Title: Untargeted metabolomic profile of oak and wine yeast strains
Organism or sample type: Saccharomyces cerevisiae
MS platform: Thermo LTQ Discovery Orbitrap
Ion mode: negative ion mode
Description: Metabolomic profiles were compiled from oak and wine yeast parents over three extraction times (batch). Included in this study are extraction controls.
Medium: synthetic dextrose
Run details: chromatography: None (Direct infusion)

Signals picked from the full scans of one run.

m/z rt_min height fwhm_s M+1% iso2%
72.891 0.33 6.9e4 11 - -
87.339 0.33 2.8e4 8 - -
326.566 0.34 2.0e5 8 - -
115.017 0.34 1.1e5 13 - -
164.060 0.34 1.0e5 6 - -
198.905 0.34 1.0e5 9 - -
164.098 0.34 8.5e4 5 - -
158.970 0.34 7.5e4 10 - -
72.926 0.34 7.3e4 10 - -
164.064 0.34 7.1e4 10 - -
786.055 0.34 4.5e4 3 - -
141.090 0.34 3.1e4 3 - -
656.103 0.35 5.5e5 1 - -
655.908 0.35 3.3e5 3 - -
656.020 0.35 3.1e5 4 - -
655.824 0.35 2.6e5 6 130 -
656.047 0.35 2.0e5 3 - -
164.027 0.35 9.8e4 6 - -
164.006 0.35 9.3e4 2 - -
164.052 0.35 7.9e4 7 - -
163.986 0.35 5.8e4 5 - -
72.903 0.35 5.5e4 10 - -
656.171 0.35 2.2e5 4 - -
164.033 0.35 7.7e4 9 - -
173.105 0.35 7.0e4 15 - -
72.870 0.35 6.9e4 6 - -
72.897 0.35 6.3e4 4 - -
163.950 0.35 5.9e4 6 - -
211.060 0.35 3.6e4 4 - -
196.611 0.35 2.3e4 5 - -
116.960 0.36 6.8e4 10 - -
72.945 0.36 6.0e4 3 - -
164.148 0.36 5.4e4 4 - -
81.643 0.36 2.6e4 4 - -
655.751 0.37 3.2e5 7 - -
326.570 0.37 1.9e5 2 - -
655.581 0.37 9.6e4 6 - -
72.880 0.37 6.4e4 9 - -
163.944 0.37 5.2e4 8 - -
190.882 0.37 4.7e4 10 - -
